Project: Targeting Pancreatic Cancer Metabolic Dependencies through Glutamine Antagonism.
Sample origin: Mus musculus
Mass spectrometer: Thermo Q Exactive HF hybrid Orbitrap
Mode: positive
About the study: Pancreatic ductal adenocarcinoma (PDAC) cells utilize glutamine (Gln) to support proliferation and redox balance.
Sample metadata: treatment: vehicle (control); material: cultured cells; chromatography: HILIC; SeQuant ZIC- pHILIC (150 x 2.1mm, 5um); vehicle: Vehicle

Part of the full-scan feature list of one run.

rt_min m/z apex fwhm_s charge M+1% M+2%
21.16 121.9450 3.5e4 8 - - -
21.18 111.0919 4.3e4 75 - - -
21.21 121.9662 9.8e4 25 - - -
21.30 166.9749 4.1e4 149 - - -
21.39 121.9663 8.5e4 14 - - -
21.48 212.1504 5.4e4 10 - - -
21.50 252.0480 3.5e4 73 - - -
21.50 121.9452 3.2e4 7 - - -
21.53 212.0403 4.0e4 16 - - -
21.57 121.9662 1.1e5 7 - - -
21.62 139.1229 4.4e4 123 - - -
21.66 121.9437 3.4e4 25 - - -
21.71 121.9662 9.5e4 10 - - -
21.73 121.9423 3.3e4 10 - - -
21.92 121.9669 7.6e4 12 - - -
21.92 212.0400 4.6e4 14 - - -
21.96 212.0338 6.2e4 188 - - -
21.96 121.9441 3.3e4 8 - - -
22.08 103.9557 8.9e4 19 - - -
22.19 121.9456 3.5e4 15 - - -
22.24 121.9458 3.5e4 15 - - -
22.26 212.0385 5.6e4 26 1 16 -
22.28 212.1510 5.4e4 23 - - -
22.31 252.0485 3.1e4 32 - - -
22.35 215.0937 4.8e4 245 - - -
22.44 212.1500 5.6e4 10 - - -
22.44 132.1019 3.2e4 348 - - -
22.47 121.9670 9.1e4 10 - - -
22.49 103.9557 8.5e4 12 - - -
22.49 193.0948 5.7e4 192 - - -
22.49 241.1542 3.1e4 103 - - -
22.51 212.0402 4.6e4 7 - - -
22.53 121.9462 3.4e4 11 - - -
22.56 212.1519 5.5e4 25 - - -
22.60 103.9557 8.7e4 21 - - -
22.60 212.0387 5.5e4 19 - - -
22.63 121.9463 3.2e4 10 - - -
22.67 235.0799 1.8e5 254 - - -
22.67 445.1631 7.3e4 167 1 15 -
22.67 212.1497 4.6e4 18 - - -
22.79 252.0483 4.7e4 69 - - -
22.81 121.9486 3.1e4 10 - - -
22.88 121.9467 3.2e4 8 - - -
22.92 212.0401 4.7e4 10 - - -
23.01 121.9482 3.3e4 8 - - -
23.06 212.0385 5.5e4 14 1 17 -
23.09 121.9485 3.3e4 14 - - -
23.15 212.1490 3.3e4 14 - - -
23.20 709.9326 3.1e4 41 - - -
23.24 121.9663 1.0e5 59 - - -
23.24 103.9557 8.5e4 33 - - -
23.24 212.0402 4.8e4 11 - - -
23.24 374.9021 4.3e4 132 - - -
23.29 212.1510 5.6e4 34 - - -
23.38 212.0382 5.7e4 32 - - -
23.38 228.1955 4.0e4 88 - - -
23.40 212.1493 4.4e4 5 - - -
23.40 121.9498 3.2e4 29 - - -
23.57 143.0395 1.1e5 211 - - -
23.57 158.1539 3.3e4 253 - - -
23.61 103.9557 8.3e4 15 - - -
23.68 212.1519 5.5e4 15 - - -
23.68 121.9489 3.5e4 18 - - -
23.70 157.1698 2.1e5 114 - - -
23.75 121.9663 1.2e5 21 - - -
23.77 163.1328 8.0e4 608 - - -
23.82 202.9213 3.1e4 54 - - -
23.84 212.1503 5.1e4 15 - - -
23.93 226.9041 1.1e5 43 - - -
23.93 212.0382 4.8e4 21 - - -
23.96 186.9118 1.8e5 47 - - -
24.03 212.0401 5.2e4 18 - - -
24.12 103.9557 7.8e4 10 - - -
24.14 121.9509 3.5e4 30 - - -
24.21 332.8676 3.3e4 39 - - -
24.25 266.8962 5.8e4 40 - - -
24.28 121.9523 3.2e4 13 - - -
24.30 212.1517 4.7e4 4 - - -
24.30 212.0399 4.3e4 14 - - -
24.33 121.9662 1.1e5 36 - - -
24.35 103.9557 8.5e4 14 - - -
24.38 212.1497 3.8e4 9 - - -
24.43 121.9662 1.1e5 6 - - -
24.43 128.9793 3.7e4 9 - - -
24.47 103.9557 9.7e4 73 - - -
24.52 128.9812 2.2e5 7 - - -
24.52 96.0641 3.1e4 322 - - -
24.52 180.9637 3.1e4 11 - - -
24.54 129.0063 1.6e5 7 - - -
24.54 236.0722 1.2e5 69 - - -
24.54 78.0483 1.1e5 8 - - -
24.54 140.9713 5.3e4 9 - - -
24.54 127.0727 3.3e4 41 - - -
24.57 362.0220 7.0e4 44 - - -
24.57 130.9665 6.7e4 163 - - -
24.57 168.9702 3.6e4 9 - - -
24.64 78.0485 2.1e5 11 - - -
24.64 274.9907 9.7e4 8 - - -
24.64 152.9482 8.2e4 34 - - -
24.64 121.9686 7.9e4 35 - - -
24.64 186.9118 7.2e4 22 - - -
24.64 487.6358 4.5e4 19 - - -
24.67 487.8134 2.0e5 31 - - -
24.67 121.9592 1.0e5 16 - - -
24.67 78.0724 1.0e5 13 - - -
24.67 213.0357 9.8e4 40 - - -
24.67 78.0269 9.2e4 18 - - -
24.67 128.9350 9.1e4 20 - - -
24.67 78.0607 7.8e4 6 - - -
24.67 340.7666 7.3e4 22 - - -
24.67 121.9240 6.9e4 30 - - -
24.67 355.8978 6.6e4 15 - - -
24.67 78.0658 6.1e4 27 - - -
24.67 699.7685 4.7e4 21 - - -
24.67 590.8537 4.3e4 22 - - -
24.70 78.0378 2.1e5 14 - - -
24.70 234.9837 1.8e5 19 - - -
24.70 78.0491 1.8e5 16 - - -
24.70 625.8013 1.4e5 16 - - -
24.70 128.9380 1.3e5 16 - - -
24.70 645.8096 1.1e5 19 - - -
24.70 121.9561 1.1e5 19 - - -
24.70 121.9952 1.1e5 27 - - -
24.70 121.9067 1.1e5 13 - - -
24.70 121.9576 1.1e5 15 - - -
24.70 78.0541 1.0e5 12 - - -
24.70 553.3106 8.3e4 16 - - -
24.70 121.9254 8.2e4 26 - - -
24.70 78.0638 8.1e4 16 - - -
24.70 121.9788 7.9e4 20 - - -
24.70 709.7828 7.7e4 24 - - -
24.70 123.0555 6.5e4 13 - - -
24.70 78.0644 6.5e4 22 - - -
24.70 78.0317 6.3e4 10 - - -
24.70 464.8561 6.3e4 24 - - -
24.70 290.8836 6.1e4 33 - - -
24.70 815.7472 5.8e4 16 - - -
24.70 234.7873 5.1e4 26 - - -
24.70 78.0218 4.5e4 27 - - -
24.73 78.0590 2.3e5 16 - - -
24.73 928.7547 2.2e5 22 - - -
24.73 78.0473 2.1e5 8 - - -
24.73 487.8082 2.0e5 20 - - -
24.73 780.8009 1.9e5 15 - - -
24.73 234.9819 1.8e5 20 - - -
24.73 696.8179 1.8e5 18 - - -
24.73 603.8172 1.7e5 18 - - -
24.73 477.8448 1.6e5 18 - - -
24.73 601.8455 1.6e5 12 - - -
24.73 398.8837 1.6e5 18 - - -
24.73 274.9921 1.6e5 13 - - -
24.73 128.6351 1.6e5 29 - - -
24.73 802.7818 1.5e5 12 - - -
24.73 497.8534 1.5e5 20 - - -
24.73 791.7914 1.5e5 10 - - -
24.73 404.8857 1.3e5 22 - - -
24.73 990.7559 1.3e5 18 - - -
24.73 817.7188 1.3e5 16 - - -
24.73 875.7733 1.1e5 14 - - -
24.73 559.8546 1.1e5 15 - - -
24.73 795.7373 1.1e5 16 - - -
24.73 886.7641 1.0e5 19 - - -
24.73 895.7834 1.0e5 18 - - -
24.73 837.7128 1.0e5 16 - - -
24.73 740.7815 9.9e4 12 - - -
24.73 78.0702 9.8e4 26 - - -
24.73 78.0251 9.6e4 15 - - -
24.73 78.0334 9.0e4 16 - - -
24.73 360.8769 8.7e4 20 - - -
24.73 78.0551 8.7e4 26 - - -
24.73 866.7292 8.6e4 24 - - -
24.73 168.9852 8.6e4 26 - - -
24.73 917.7661 7.9e4 14 - - -
24.73 121.9622 7.3e4 27 - - -
24.73 84.9640 7.3e4 22 - - -
24.73 582.3384 7.2e4 14 - - -
24.73 923.6818 7.2e4 15 - - -
24.73 78.0520 6.9e4 24 - - -
24.73 520.3383 6.8e4 12 - - -
24.73 93.7604 6.7e4 22 - - -
24.73 487.6295 6.4e4 24 - - -
24.73 216.8025 6.4e4 23 - - -
24.73 572.8182 5.4e4 26 - - -
24.73 275.0746 5.3e4 27 - - -
24.73 185.1146 5.2e4 26 - - -
24.73 87.2682 5.2e4 20 - - -
24.73 500.3285 4.9e4 19 - - -
24.73 679.2707 4.8e4 16 - - -
24.73 209.9723 4.8e4 20 - - -
24.73 606.2931 4.8e4 18 - - -
24.73 78.0435 4.3e4 19 - - -
24.73 121.9191 4.3e4 21 - - -
24.73 121.9934 4.2e4 12 - - -
24.73 78.0300 3.6e4 16 - - -
24.77 572.8043 2.3e5 15 - - -
24.77 248.9305 2.3e5 26 - - -
24.77 583.8084 2.2e5 16 - - -
24.77 634.8171 2.1e5 18 - - -
24.77 954.6829 2.1e5 16 - - -
24.77 678.7681 2.0e5 16 - - -
24.77 550.8356 2.0e5 15 - - -
24.77 694.8452 2.0e5 21 - - -
24.77 844.7729 1.9e5 14 - - -
24.77 968.7743 1.8e5 20 - - -
24.77 466.8542 1.7e5 16 - - -
24.77 519.8229 1.6e5 19 - - -
24.77 610.8629 1.6e5 22 - - -
24.77 811.8015 1.5e5 16 - - -
24.77 833.7818 1.5e5 13 - - -
24.77 169.9798 1.5e5 30 - - -
24.77 718.8000 1.4e5 18 - - -
24.77 864.7835 1.3e5 15 - - -
24.77 687.7999 1.3e5 16 - - -
24.77 729.7906 1.2e5 18 - - -
24.77 976.6656 1.2e5 20 - - -
24.77 667.7901 1.2e5 16 - - -
24.77 656.8001 1.2e5 16 - - -
24.77 771.7815 1.1e5 15 - - -
24.77 804.7290 1.1e5 16 - - -
24.77 78.0715 1.1e5 22 - - -
24.77 866.7555 9.9e4 22 - - -
24.77 762.7621 9.9e4 14 - - -
24.77 932.7014 9.9e4 20 - - -
24.77 78.0516 9.8e4 18 - - -
24.77 813.7732 9.8e4 12 - - -
24.77 844.7212 9.6e4 15 - - -
24.77 731.7502 9.3e4 20 - - -
24.77 78.0342 8.7e4 22 - - -
24.77 78.0360 8.4e4 23 - - -
24.77 455.8628 8.4e4 22 - - -
24.77 128.5068 8.3e4 20 - - -
24.77 751.7729 8.2e4 12 - - -
24.77 855.7642 8.2e4 18 - - -
24.77 78.0397 8.0e4 18 - - -
24.77 793.7659 8.0e4 15 - - -
24.77 888.7375 7.9e4 19 - - -
24.77 862.8090 7.8e4 15 - - -
24.77 613.3381 7.8e4 13 - - -
24.77 317.9150 7.3e4 21 - - -
24.77 689.7737 7.2e4 15 - - -
24.77 78.0649 7.1e4 21 - - -
24.77 946.7920 6.9e4 16 - - -
24.77 593.3291 6.9e4 15 - - -
24.77 78.0148 6.9e4 18 - - -
24.77 674.8358 6.9e4 26 - - -
24.77 129.4019 6.8e4 30 - - -
24.77 210.9423 6.7e4 18 - - -
24.77 121.9354 6.5e4 30 - - -
24.77 121.9836 5.6e4 19 - - -
24.77 93.7596 5.6e4 22 - - -
24.77 659.2737 5.5e4 14 - - -
24.77 121.9226 5.5e4 32 - - -
24.77 551.3375 5.4e4 15 - - -
24.77 132.9647 4.6e4 35 - - -
24.77 835.7585 4.5e4 17 - - -
24.77 250.8911 4.5e4 26 - - -
24.77 121.9797 4.5e4 32 - - -
24.77 888.7120 4.5e4 25 - - -
24.77 859.7100 3.7e4 19 - - -
24.77 78.0831 3.2e4 31 - - -
24.80 826.7370 2.2e5 16 - - -
24.80 393.8630 2.2e5 16 - - -
24.80 121.9719 2.2e5 14 - - -
24.80 128.6071 2.1e5 12 - - -
24.80 727.8187 1.8e5 15 - - -
24.80 129.3013 1.8e5 18 - - -
24.80 848.7181 1.4e5 14 - - -
24.80 769.8096 1.4e5 16 - - -
24.80 234.8538 1.4e5 19 - - -
24.80 749.8008 1.4e5 21 - - -
24.80 528.8545 1.4e5 18 - - -
24.80 102.9745 1.3e5 12 - - -
24.80 78.0710 1.3e5 16 - - -
24.80 121.9663 1.2e5 16 - - -
24.80 274.8292 1.2e5 19 - - -
24.80 358.9172 1.1e5 22 - - -
24.80 78.0257 1.1e5 19 - - -
24.80 784.7337 1.1e5 16 - - -
24.80 78.0545 1.1e5 14 - - -
24.80 822.7385 1.0e5 16 - - -
24.80 214.0281 1.0e5 38 - - -
24.80 121.9471 1.0e5 18 - - -
24.80 950.7369 1.0e5 15 - - -
24.80 853.7917 9.8e4 21 - - -
24.80 842.8002 9.6e4 8 - - -
24.80 890.6990 9.6e4 15 - - -
24.80 824.7645 9.2e4 15 - - -
24.80 121.9338 8.4e4 15 - - -
24.80 359.2395 8.2e4 22 - - -
24.80 700.7666 8.2e4 8 - - -
24.80 948.7631 7.1e4 19 - - -
24.80 340.9971 6.9e4 15 - - -
24.80 487.9829 6.7e4 23 - - -
24.80 78.0687 6.4e4 25 - - -
24.80 870.2618 6.3e4 25 - - -
24.80 121.8839 5.7e4 21 - - -
24.80 273.8330 5.6e4 15 - - -
24.80 78.0324 5.5e4 18 - - -
24.80 908.7463 5.5e4 17 - - -
24.80 340.7700 5.2e4 15 - - -
24.80 129.1952 5.1e4 21 - - -
24.80 235.7718 4.9e4 16 - - -
24.80 274.7445 4.8e4 25 - - -
24.80 380.7393 4.4e4 22 - - -
24.80 93.7581 4.3e4 22 - - -
24.80 78.0281 4.2e4 19 - - -
24.80 877.7478 4.0e4 17 - - -
24.80 356.8983 3.9e4 21 - - -
24.80 78.0941 3.8e4 30 - - -
24.80 357.9880 3.7e4 34 - - -
24.83 78.0483 2.2e5 12 - - -
24.83 128.9685 2.1e5 30 - - -
24.83 685.8273 1.7e5 19 - - -
24.83 707.8094 1.6e5 18 - - -
24.83 78.0590 1.5e5 14 - - -
24.83 129.2730 1.3e5 16 - - -
24.83 128.9717 1.1e5 30 - - -
24.83 910.7199 9.6e4 22 - - -
24.83 121.9214 8.9e4 16 - - -
24.83 78.0561 8.9e4 24 - - -
24.83 937.7738 8.0e4 15 - - -
24.83 121.9457 7.9e4 24 - - -
24.83 129.0104 7.7e4 19 - - -
24.83 128.9933 7.2e4 14 - - -
24.83 121.9440 6.9e4 30 - - -
24.83 413.8722 6.8e4 27 - - -
24.83 128.9903 6.7e4 31 - - -
24.83 78.0529 6.5e4 27 - - -
24.83 531.3284 6.3e4 9 - - -
24.83 758.8181 6.1e4 26 - - -
24.83 78.0446 6.1e4 13 - - -
24.83 834.2840 5.9e4 13 - - -
24.83 78.0308 5.4e4 23 - - -
24.83 121.8399 3.3e4 13 - - -
24.83 105.2252 3.1e4 24 - - -
24.86 78.0599 2.4e5 11 - - -
24.86 403.8844 1.6e5 26 - - -
24.86 128.9361 1.5e5 26 - - -
24.86 778.8274 1.2e5 20 - - -
24.86 121.9061 1.1e5 19 - - -
24.86 121.9611 9.8e4 21 - - -
24.86 128.8961 9.5e4 21 - - -
24.86 316.9061 8.1e4 20 - - -
24.86 209.9415 7.3e4 25 - - -
24.86 510.8497 7.2e4 22 - - -
24.86 897.7559 6.4e4 17 - - -
24.86 885.7950 6.3e4 16 - - -
24.86 78.0668 6.1e4 22 - - -
24.86 606.7920 6.1e4 16 - - -
24.86 128.8477 5.7e4 28 - - -
24.86 708.3105 4.5e4 7 - - -
24.86 235.7718 3.9e4 9 - - -
24.89 487.8023 1.6e5 11 - - -
24.89 234.8514 1.5e5 13 - - -
24.89 274.8260 1.3e5 24 - - -
24.89 405.1982 1.1e5 80 - - -
24.89 488.8411 1.1e5 27 - - -
24.89 78.0575 9.4e4 21 - - -
24.89 78.0403 6.8e4 21 - - -
24.89 660.7768 6.6e4 19 - - -
24.89 78.0139 4.6e4 25 - - -
24.89 128.7122 4.5e4 35 - - -
24.89 78.0688 4.3e4 14 - - -
24.89 594.8320 4.2e4 20 - - -
24.91 78.0707 1.1e5 9 - - -
24.91 123.0552 7.2e4 15 - - -
24.91 168.9057 7.2e4 26 - - -
24.91 542.3199 5.3e4 22 - - -
24.91 168.9864 4.6e4 10 - - -
24.91 78.0029 4.1e4 32 - - -
24.91 216.0663 3.5e4 15 - - -
24.94 78.0490 1.6e5 5 - - -
24.94 142.9665 1.1e5 27 - - -
24.94 129.2731 9.5e4 10 - - -
24.94 121.9072 8.8e4 13 - - -
24.94 78.0717 7.9e4 9 - - -
24.94 317.9959 6.7e4 44 - - -
24.94 128.9847 6.4e4 14 - - -
24.94 487.9890 4.2e4 13 - - -
24.94 216.8038 3.9e4 14 - - -
24.94 356.8551 3.8e4 13 - - -
24.96 78.0600 1.5e5 8 - - -
24.96 129.2999 1.3e5 26 - - -
24.96 128.6085 1.3e5 22 - - -
24.96 128.5067 8.4e4 5 - - -
24.96 180.9639 5.9e4 19 - - -
24.96 208.0012 4.8e4 15 - - -
24.96 78.0417 3.7e4 22 - - -
24.98 121.9736 2.0e5 11 - - -
24.98 78.0491 1.5e5 7 - - -
24.98 121.9962 7.4e4 13 - - -
24.98 121.9620 6.5e4 11 - - -
24.98 78.0154 3.1e4 5 - - -
25.00 121.9753 1.6e5 9 - - -
25.00 121.9309 1.5e5 6 - - -
25.00 78.0376 1.5e5 7 - - -
25.00 78.0605 1.3e5 5 - - -
25.00 164.9300 5.3e4 22 - - -
25.00 84.9640 4.5e4 6 - - -
25.02 121.9532 1.8e5 5 - - -
